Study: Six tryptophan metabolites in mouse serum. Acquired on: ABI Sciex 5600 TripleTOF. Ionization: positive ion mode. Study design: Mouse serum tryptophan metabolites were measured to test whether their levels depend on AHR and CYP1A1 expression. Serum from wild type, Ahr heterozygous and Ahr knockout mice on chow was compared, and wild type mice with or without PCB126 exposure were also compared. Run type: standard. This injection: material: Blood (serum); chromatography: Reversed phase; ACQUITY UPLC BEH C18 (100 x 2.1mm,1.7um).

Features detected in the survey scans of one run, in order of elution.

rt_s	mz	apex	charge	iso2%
10	98.9605	2.1e2	-	-
16	333.8143	6.3e1	-	-
16	373.1013	4.8e1	-	-
16	326.8352	4.7e1	-	-
18	325.8668	5.7e1	-	-
18	129.9715	4.8e1	-	-
18	272.8815	4.7e1	-	-
18	142.9908	4.0e1	-	-
18	229.1413	3.2e1	-	-
23	347.8181	6.5e1	-	-
26	281.0483	4.4e1	-	-
26	338.8684	3.9e1	-	-
26	147.1146	3.1e1	-	-
29	341.0943	9.8e1	-	-
29	359.2050	9.7e1	-	-
29	275.1628	7.9e1	-	-
29	253.1790	7.7e1	-	-
29	520.1409	6.3e1	-	-
29	205.0865	5.9e1	-	-
31	310.1152	8.6e1	-	-
31	385.3132	7.7e1	-	-
34	326.8392	5.2e1	-	-
34	268.9083	5.2e1	-	-
34	188.9380	3.4e1	-	-
36	276.8966	7.3e1	-	-
36	279.8596	7.1e1	-	-
36	310.8475	6.3e1	-	-
36	311.8761	5.4e1	-	-
36	64.0045	5.3e1	-	-
36	235.8701	5.1e1	-	-
36	255.8330	4.0e1	-	-
36	153.0910	3.9e1	-	-
36	164.9185	3.8e1	-	-
36	201.0862	3.2e1	-	-
39	239.0898	2.1e2	-	-
39	386.1530	1.5e2	-	-
39	416.3721	1.4e2	-	-
39	139.1110	8.4e1	-	-
39	273.1451	7.3e1	-	-
39	127.9747	6.6e1	-	-
39	135.0804	6.3e1	-	-
39	186.9812	5.6e1	-	-
39	177.9121	5.5e1	-	-
39	144.9592	4.9e1	-	-
39	94.9648	4.6e1	-	-
39	75.0259	3.3e1	-	-
42	393.2969	8.9e1	-	-
42	140.9938	8.5e1	-	-
42	353.8312	6.6e1	-	-
42	295.8382	6.5e1	-	-
44	191.9413	1.1e2	-	-
44	141.0701	5.4e1	-	-
47	273.8891	7.5e1	-	-
47	223.0633	6.9e1	-	-
47	205.0853	4.9e1	-	-
47	139.0401	4.3e1	-	-
49	204.0974	1.4e2	-	-
49	301.1422	7.3e1	-	-
52	84.9590	7.3e2	-	-
52	194.1175	3.1e2	-	-
52	110.0081	2.8e2	-	-
52	125.9851	2.2e2	-	-
52	56.9639	2.2e2	-	-
52	61.0071	1.8e2	-	-
52	161.0124	1.6e2	-	-
52	247.8911	1.5e2	-	-
52	219.8975	1.3e2	-	-
52	230.8898	1.2e2	-	-
52	55.0111	9.6e1	-	-
52	263.8643	6.5e1	-	-
52	136.9231	5.5e1	-	-
52	259.8890	5.4e1	-	-
52	304.8526	3.3e1	-	-
52	130.0867	2.8e1	-	-
55	279.1596	1.0e2	-	-
55	436.3446	9.2e1	-	-
55	195.1190	9.1e1	-	-
55	315.8409	8.2e1	-	-
55	216.0998	7.3e1	-	-
55	146.9794	6.7e1	-	-
55	193.1205	4.6e1	-	-
57	392.2857	2.5e2	-	-
57	144.9817	1.9e2	-	-
57	453.7857	1.6e2	-	-
57	103.9549	1.5e2	-	-
57	171.0999	1.3e2	-	-
57	234.0981	1.2e2	-	-
57	185.9228	9.2e1	-	-
57	226.9522	9.0e1	-	-
57	144.0642	9.0e1	-	-
57	235.1699	8.6e1	-	-
57	327.0777	8.1e1	-	-
57	446.1207	7.9e1	-	-
57	77.3427	4.4e1	-	-
57	287.8530	3.8e1	-	-
57	72.0805	3.2e1	-	-
60	336.8648	7.7e1	-	-
60	445.1224	6.3e1	-	-
60	129.1009	5.1e1	-	-
60	219.1732	4.5e1	-	-
62	286.9199	2.4e2	-	-
62	245.8940	2.1e2	-	-
62	167.9164	2.0e2	-	-
62	193.9176	9.0e1	-	-
62	223.9068	6.3e1	-	-
62	80.0490	6.3e1	-	-
62	226.9107	4.9e1	-	-
62	177.9117	4.5e1	-	-
62	89.5066	3.1e1	-	-
62	143.0808	3.1e1	-	-
62	75.0437	2.8e1	-	-
65	122.9635	3.9e2	1	-
65	68.9929	1.4e2	-	-
65	256.0800	5.6e1	-	-
65	115.9629	4.8e1	-	-
65	291.8605	4.5e1	-	-
65	77.9990	4.1e1	-	-
65	87.9431	3.2e1	-	-
67	82.9961	1.4e2	-	-
67	184.0573	7.2e1	-	-
67	183.0729	5.5e1	-	-
67	187.9240	4.1e1	-	-
67	120.9691	3.3e1	-	-
70	60.0441	1.5e2	-	-
70	361.2327	7.7e1	-	-
70	178.1218	6.8e1	-	-
73	109.9429	4.6e1	-	-
75	167.9524	8.0e2	-	-
75	248.9279	4.9e2	-	-
75	263.9339	4.5e2	-	-
75	351.9394	3.8e2	-	-
75	134.9189	3.5e2	-	-
75	273.9257	3.5e2	-	-
75	106.9796	3.1e2	-	-
75	168.9152	2.4e2	-	-
75	170.9135	1.4e2	-	-
75	243.9711	1.3e2	-	-
75	312.8761	1.0e2	-	-
75	331.2064	4.5e1	-	-
78	246.9291	1.1e3	-	-
78	137.0015	1.0e3	-	-
78	61.0099	1.0e3	-	-
78	150.9504	7.7e2	-	-
78	106.8082	6.6e2	-	-
78	97.9943	6.1e2	-	-
78	162.9722	4.7e2	-	-
78	305.9342	4.7e2	-	-
78	157.0335	4.6e2	-	-
78	78.7772	4.1e2	-	-
78	269.9691	4.0e2	-	-
78	180.9433	4.0e2	-	-
78	62.0176	2.8e2	-	-
78	116.9083	2.1e2	-	-
78	159.1150	1.9e2	-	-
80	62.9891	9.3e2	-	-
80	301.9560	7.6e2	-	-
80	260.9557	5.9e2	-	-
80	294.8602	5.0e2	-	-
80	281.8975	4.9e2	-	-
80	81.6115	4.3e2	-	-
80	179.0165	2.9e2	-	-
80	133.9471	2.8e2	-	-
80	363.8604	1.8e2	-	-
83	373.8885	3.7e2	-	-
83	340.8724	1.9e2	-	-
83	203.4512	1.2e2	-	-
83	136.9546	9.6e1	-	-
83	64.9856	4.6e1	-	-
86	258.9584	7.1e2	-	-
86	79.4994	5.8e1	-	-
86	168.9556	4.5e1	-	-
88	240.9865	8.6e2	-	-
88	134.9552	6.6e2	-	-
88	310.1145	2.6e2	-	-
88	176.9497	2.3e2	-	-
88	245.9319	1.7e2	-	-
88	193.9520	1.7e2	-	-
88	62.8663	1.3e2	-	-
88	95.0151	1.2e2	-	-
91	274.0907	4.0e1	-	-
93	191.9387	1.3e2	-	-
93	519.1401	1.2e2	-	-
93	213.9213	5.9e1	-	-
93	355.0688	5.0e1	-	-
96	142.9598	1.7e2	-	-
96	193.9207	1.4e2	-	-
96	167.9163	1.4e2	-	-
96	154.9657	1.2e2	-	-
96	157.9654	1.0e2	-	-
96	273.1646	1.0e2	-	-
96	241.8821	9.3e1	-	-
96	217.8577	8.8e1	-	-
96	161.0111	7.2e1	-	-
96	331.8110	7.1e1	-	-
96	177.9123	6.4e1	-	-
96	313.8454	5.9e1	-	-
96	135.9457	4.5e1	-	-
96	145.1303	3.5e1	-	-
99	258.8861	1.4e2	-	-
99	139.9627	1.4e2	-	-
99	393.2980	8.0e1	-	-
99	219.1732	4.6e1	-	-
99	87.9235	4.3e1	-	-
99	143.0801	4.1e1	-	-
101	195.9122	3.0e2	1	-
101	55.9339	2.0e2	-	-
101	99.9683	1.1e2	-	-
101	115.9385	5.2e1	-	-
101	100.9314	5.0e1	-	-
101	178.9845	3.4e1	-	-
104	97.9681	6.9e2	-	-
104	156.9641	1.6e2	-	-
104	56.9416	1.4e2	-	-
104	275.8887	1.3e2	-	-
104	110.0081	8.0e1	-	-
104	160.9647	5.2e1	-	-
104	363.0726	4.8e1	-	-
104	230.8896	4.2e1	-	-
104	275.1602	3.2e1	-	-
106	332.0959	9.2e1	-	-
106	100.9555	6.8e1	-	-
106	246.8620	6.1e1	-	-
106	145.0490	5.1e1	-	-
106	138.9707	4.7e1	-	-
106	256.8906	4.1e1	-	-
109	145.9292	1.8e2	-	-
109	141.9351	1.1e2	-	-
109	520.1420	9.4e1	-	-
109	353.8342	7.7e1	-	-
109	301.1417	7.1e1	-	-
109	95.9726	6.1e1	-	-
109	253.9092	5.7e1	-	-
109	307.8625	4.5e1	-	-
109	325.8332	4.4e1	-	-
109	283.8247	4.3e1	-	-
109	353.8644	4.0e1	-	-
109	263.8993	3.9e1	-	-
111	194.1171	5.6e2	1	-
111	129.0513	3.2e2	-	-
111	133.9269	1.2e2	-	-
111	336.8639	5.2e1	-	-
111	110.0603	3.8e1	-	-
114	122.9634	2.8e2	1	-
114	108.0805	2.1e2	-	-
114	206.9492	5.0e1	-	-
114	359.2042	5.0e1	-	-
114	122.0955	4.4e1	-	-
117	303.8841	1.1e2	-	-
117	141.0697	1.1e2	-	-
117	304.8920	9.7e1	-	-
117	183.0723	6.2e1	-	-
117	310.8460	6.2e1	-	-
117	83.9967	4.6e1	-	-
117	114.0907	4.5e1	-	-
117	69.0119	4.5e1	-	-
119	155.0004	9.8e1	-	-
119	256.0791	6.2e1	-	-
119	285.8800	5.8e1	-	-
119	139.9873	4.9e1	-	-
119	185.9243	4.9e1	-	-
119	237.8645	3.8e1	-	-
122	126.9676	6.7e1	-	-
122	209.9438	6.0e1	-	-
122	157.0834	5.3e1	-	-
122	85.9410	4.0e1	-	-
124	68.9931	1.6e2	-	-
124	191.0810	1.4e2	-	-
124	341.0933	9.8e1	-	-
124	348.8894	9.1e1	-	-
124	262.8566	8.5e1	-	-
124	310.8516	7.7e1	-	-
124	234.9461	7.5e1	-	-
124	81.9369	6.6e1	-	-
124	200.0883	6.4e1	-	-
124	135.9467	4.5e1	-	-
124	292.1022	2.8e1	-	-
124	178.4930	2.7e1	-	-
127	257.2489	1.6e2	-	-
127	286.9190	1.4e2	-	-
127	178.1226	1.2e2	-	-
127	148.9321	1.1e2	-	-
127	107.9499	7.2e1	-	-
127	291.8612	6.9e1	-	-
127	273.8912	6.7e1	-	-
127	109.9437	5.9e1	-	-
127	53.9394	5.3e1	-	-
127	111.9672	5.1e1	-	-
127	193.1205	4.9e1	-	-
127	221.1535	4.6e1	-	-
127	191.1027	4.3e1	-	-
127	144.9579	3.7e1	-	-
130	288.9206	6.8e1	-	-
130	277.8603	3.4e1	-	-
130	183.9269	3.1e1	-	-
132	195.1010	6.5e1	-	-
132	356.2797	4.2e1	-	-
132	239.1629	4.1e1	-	-
132	100.9311	3.6e1	-	-
132	372.3153	2.5e1	-	-
135	307.8617	6.2e1	-	-
135	251.1608	3.9e1	-	-
135	162.0543	3.7e1	-	-
135	241.2533	3.2e1	-	-
137	385.3156	4.8e1	-	-
137	281.0533	4.3e1	-	-
137	129.1003	3.8e1	-	-
137	135.9265	3.7e1	-	-
137	298.2378	3.5e1	-	-
137	136.0731	2.7e1	-	-
140	226.9543	5.7e1	-	-
140	223.9070	5.2e1	-	-
140	446.1185	4.0e1	-	-
140	153.1284	3.1e1	-	-
143	271.2638	5.8e1	-	-
143	297.0802	4.6e1	-	-
143	174.9536	4.4e1	-	-
143	75.0437	3.4e1	-	-
143	139.0404	2.9e1	-	-
143	145.0501	2.7e1	-	-
145	75.0257	5.0e2	-	-
145	176.9292	2.8e2	-	-
145	355.0720	5.8e1	-	-
145	131.1181	5.2e1	-	-
148	262.8617	1.1e2	-	-
148	73.9447	9.9e1	-	-
148	184.9852	9.8e1	-	-
148	297.0836	9.1e1	-	-
148	414.2681	8.3e1	-	-
148	121.0644	8.2e1	-	-
148	286.9214	7.8e1	-	-
148	253.1802	5.3e1	-	-
148	308.8621	5.3e1	-	-
150	102.0909	5.0e1	-	-
153	143.9584	2.1e2	-	-
153	445.1185	1.6e2	-	-
153	145.9536	1.0e2	-	-
153	400.1675	8.8e1	-	-
153	331.8137	8.4e1	-	-
153	164.9197	6.8e1	-	-
153	223.0639	6.1e1	-	-
153	263.9024	4.6e1	-	-
153	225.9103	4.5e1	-	-
153	313.8469	3.5e1	-	-
153	275.8546	3.5e1	-	-
153	141.9831	3.3e1	-	-
153	277.2198	2.9e1	-	-
156	98.9615	1.2e2	-	-
156	332.2788	1.1e2	-	-
156	303.8838	1.1e2	-	-
156	217.1064	1.0e2	-	-
156	257.2491	1.0e2	-	-
156	285.2790	9.9e1	-	-
156	146.9365	8.4e1	-	-
156	135.9443	6.5e1	-	-
156	145.1320	6.2e1	-	-
156	139.1125	4.9e1	-	-
156	78.9853	3.7e1	-	-
156	56.0492	3.1e1	-	-
158	229.1406	5.7e1	-	-
158	281.0497	3.8e1	-	-
158	177.0538	3.5e1	-	-
161	136.0612	5.4e1	-	-
163	436.3406	1.6e2	-	-
163	309.2040	1.3e2	-	-
163	156.0416	1.1e2	-	-
163	221.1533	5.8e1	-	-
163	386.1526	5.4e1	-	-
163	327.0820	3.8e1	-	-
163	100.9311	3.2e1	-	-
166	194.1172	4.8e2	-	-
166	358.1999	2.1e2	1	-
166	393.2937	1.5e2	-	-
166	195.1208	1.3e2	-	-
166	216.0995	1.1e2	-	-
166	137.9640	1.1e2	-	-
166	245.8930	9.8e1	-	-
166	279.1612	9.1e1	-	-
166	206.9476	7.4e1	-	-
166	292.1029	6.9e1	-	-
166	134.0808	6.7e1	-	-
166	56.1551	6.2e1	-	-
166	121.0641	5.6e1	-	-
166	186.9802	5.6e1	-	-
166	177.0897	5.4e1	-	-
166	310.2094	4.8e1	-	-
166	265.8603	4.4e1	-	-
168	173.0780	1.0e3	-	-
168	127.0381	1.2e2	-	-
168	389.2493	9.1e1	-	-
168	185.9237	8.6e1	-	-
168	355.1097	8.1e1	-	-
168	101.9637	7.2e1	-	-
168	235.1680	6.6e1	-	-
168	408.7871	5.6e1	-	-
168	419.3132	4.7e1	-	-
168	165.0896	4.5e1	-	-
168	108.0794	4.2e1	-	-
171	256.0806	7.4e1	-	-
171	88.0758	3.5e1	-	-
174	180.0648	1.5e2	-	-
